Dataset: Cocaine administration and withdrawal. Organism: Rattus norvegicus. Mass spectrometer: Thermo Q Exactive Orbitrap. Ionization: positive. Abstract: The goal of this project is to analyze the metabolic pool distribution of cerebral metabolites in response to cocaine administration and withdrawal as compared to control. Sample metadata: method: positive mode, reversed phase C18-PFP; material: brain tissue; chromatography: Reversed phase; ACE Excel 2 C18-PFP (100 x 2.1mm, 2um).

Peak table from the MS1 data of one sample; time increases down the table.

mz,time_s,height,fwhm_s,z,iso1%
630.7,123,1.8e5,2,1,37
358.0,123,2.0e6,2,1,18
374.9,123,9.9e5,2,1,17
714.9,123,6.2e5,2,1,31
342.0,124,2.0e5,2,1,21
386.1,124,1.8e5,2,-,-
316.3,124,1.6e5,2,1,20
189.1,125,2.1e5,2,1,17
438.8,126,2.1e5,2,-,-
555.3,127,2.4e5,2,1,13
416.8,127,2.1e5,1,-,-
624.9,127,1.6e5,2,-,-
238.2,127,1.5e5,2,-,-
469.4,128,2.1e6,2,-,-
625.5,128,1.0e6,2,-,-
375.8,128,6.7e5,2,-,-
520.0,128,2.3e5,2,-,-
162.1,129,2.7e5,2,-,-
357.9,129,2.6e5,2,1,18
227.2,130,1.9e5,7,-,-
316.2,130,1.5e5,2,1,23
588.2,131,1.7e5,2,-,-
441.6,131,2.6e5,2,-,-
367.1,132,9.2e5,2,1,20
418.2,132,2.2e5,1,-,-
210.1,133,1.7e7,2,1,12
196.1,133,1.0e6,2,1,12
419.0,133,6.8e5,2,1,22
405.0,133,4.1e5,2,1,28
404.2,133,1.9e5,2,-,-
413.9,133,5.7e5,2,1,22
399.9,133,3.1e5,2,1,18
471.8,134,3.9e5,2,1,13
205.1,134,3.4e7,2,1,12
408.9,134,2.3e6,2,1,21
188.2,134,2.3e5,2,1,13
706.9,134,1.7e5,2,1,28
223.2,134,1.7e5,2,-,-
408.3,134,1.5e5,2,-,-
256.0,135,3.3e5,2,1,12
431.2,136,2.5e5,2,-,-
612.2,136,2.2e5,2,-,-
646.1,136,1.5e5,2,-,-
495.1,137,1.5e5,3,-,-
465.0,137,1.2e6,2,-,-
696.6,137,4.3e5,2,1,18
442.6,138,1.7e5,2,-,-
96.0,138,3.4e5,2,-,-
459.6,139,1.9e5,4,-,-
507.8,141,5.4e5,2,-,-
507.1,141,2.6e5,2,-,-
130.2,142,2.7e6,2,1,9
593.0,142,6.5e5,2,-,-
445.1,142,3.3e5,2,1,8
225.9,142,1.9e5,2,-,-
574.2,142,1.8e5,2,1,55
593.5,143,2.6e5,2,-,-
397.8,143,1.7e5,2,1,12
95.7,143,1.9e5,6,-,-
146.1,145,3.2e5,2,1,14
743.1,146,1.9e5,2,1,10
395.5,146,1.6e5,3,-,-
527.1,146,1.5e5,3,1,11
616.8,147,3.8e5,2,-,-
300.1,148,5.9e5,2,1,14
114.2,148,3.9e5,2,1,15
596.1,148,3.1e5,2,1,21
477.3,148,1.5e5,2,-,-
426.9,149,3.4e5,2,-,-
237.1,149,2.0e5,2,1,15
261.1,149,1.6e5,2,-,-
440.3,149,3.9e5,1,-,-
227.2,151,3.7e5,18,-,-
666.5,151,3.5e5,2,1,9
435.9,151,3.3e5,2,-,-
469.6,151,1.3e6,2,-,-
704.2,152,3.0e5,3,-,-
197.1,153,8.1e5,2,-,-
198.1,153,2.3e5,2,-,-
598.0,153,1.5e5,3,-,-
416.1,153,1.7e6,2,1,24
170.2,154,2.2e6,2,1,12
187.0,154,6.3e5,3,1,18
337.8,154,5.8e5,2,1,25
360.0,154,2.8e5,2,1,39
433.1,154,2.0e5,3,-,-
191.2,154,2.0e5,2,-,-
448.8,154,1.9e5,2,1,31
447.8,154,1.7e5,3,-,-
169.2,154,8.0e6,2,-,-
186.0,154,2.1e6,2,-,-
168.2,154,1.6e6,2,-,-
336.8,154,1.2e6,2,-,-
359.0,154,5.6e5,2,-,-
536.0,154,2.4e5,1,-,-
724.1,154,2.0e5,2,-,-
363.3,154,1.6e5,1,-,-
590.9,154,1.5e5,3,-,-
600.9,155,3.5e5,2,-,-
351.7,155,1.6e5,2,-,-
352.9,155,3.8e5,2,1,21
261.2,155,3.3e5,2,1,13
545.7,155,2.8e5,3,-,-
606.7,155,2.8e5,3,1,14
667.5,155,2.2e5,2,-,-
817.5,155,2.0e5,2,-,-
185.1,156,6.8e6,2,-,-
368.8,156,2.9e6,2,1,17
368.0,156,6.1e5,2,-,-
385.6,156,2.9e5,2,1,23
390.9,156,2.8e5,2,1,23
201.9,156,1.2e6,2,1,10
606.0,156,2.6e5,2,-,-
207.2,156,1.5e5,2,-,-
194.1,157,2.8e5,3,-,-
432.5,157,1.6e5,5,-,-
567.0,158,2.2e5,2,-,-
415.7,158,7.2e5,2,1,19
357.1,158,6.7e5,2,1,15
400.9,158,1.8e5,5,-,-
401.8,159,2.0e6,3,1,18
356.6,159,1.3e6,1,-,-
568.9,159,1.1e6,2,-,-
534.1,159,7.6e5,1,1,14
400.0,159,2.7e5,3,-,-
427.1,159,2.7e5,2,-,-
235.3,159,6.6e5,2,1,15
344.2,159,5.0e5,2,1,17
410.5,159,2.0e5,2,-,-
852.7,159,1.8e5,2,1,61
725.0,159,1.7e5,2,1,18
524.0,160,1.9e5,2,1,23
784.7,160,2.2e5,3,-,-
834.7,160,1.7e5,4,-,-
628.0,161,3.3e5,2,-,-
190.1,161,3.9e5,4,1,17
564.0,162,3.7e5,2,1,10
449.8,163,1.6e5,1,-,-
362.0,164,3.4e6,2,1,18
364.0,164,1.0e6,3,1,19
200.1,164,4.2e7,2,1,10
398.7,164,1.0e6,2,1,35
400.8,164,8.0e5,2,-,-
699.0,164,2.3e5,4,1,21
398.0,164,1.8e5,3,-,-
559.4,164,1.5e5,4,1,28
438.0,165,1.8e5,2,-,-
525.5,165,1.2e6,2,-,-
874.6,165,5.4e5,3,-,-
875.4,165,4.9e5,3,1,10
655.9,165,2.3e5,2,-,-
656.6,166,2.8e6,2,-,-
502.9,166,3.5e5,2,-,-
166.0,166,2.9e5,8,-,-
591.8,167,2.4e5,2,-,-
550.4,167,7.1e5,2,1,3
824.6,167,2.4e5,2,1,29
245.2,167,2.4e5,2,1,17
539.2,168,4.9e5,2,1,27
986.1,168,3.1e5,3,-,-
740.0,168,1.4e6,3,1,7
592.2,168,9.7e5,2,-,-
739.3,168,2.4e5,2,-,-
95.9,169,2.2e5,19,-,-
970.2,169,1.1e6,4,-,-
808.7,169,5.8e5,3,-,-
388.2,169,4.3e5,2,1,19
673.1,170,2.2e5,2,1,20
509.9,170,4.5e5,3,-,-
679.4,170,1.9e5,4,1,28
561.8,170,1.7e5,3,-,-
574.3,172,2.9e5,2,-,-
752.9,172,1.9e5,2,1,58
377.2,172,5.2e6,2,1,19
634.9,172,3.0e5,5,1,15
860.6,172,2.9e5,2,1,16
752.4,172,2.8e5,2,-,-
594.3,172,2.3e5,2,1,42
789.1,172,3.4e5,2,-,-
789.7,173,1.1e6,2,-,-
506.4,173,3.4e5,2,-,-
236.0,173,1.7e5,2,-,-
592.5,174,2.1e6,2,-,-
474.2,174,3.3e5,2,-,-
675.5,174,2.4e5,2,-,-
972.9,174,3.4e5,3,-,-
665.7,174,2.7e5,2,-,-
793.3,174,2.6e5,3,-,-
669.7,174,1.6e5,2,1,20
654.4,175,2.2e5,2,-,-
811.1,175,1.9e5,3,1,20
624.4,175,2.2e5,3,-,-
818.5,175,3.0e6,3,-,-
655.0,175,2.3e6,2,-,-
675.8,175,8.1e5,4,-,-
546.0,175,5.4e5,2,-,-
540.9,176,2.7e5,3,-,-
819.9,176,1.6e5,4,-,-
513.8,176,1.5e5,4,1,15
900.4,176,3.2e5,2,-,-
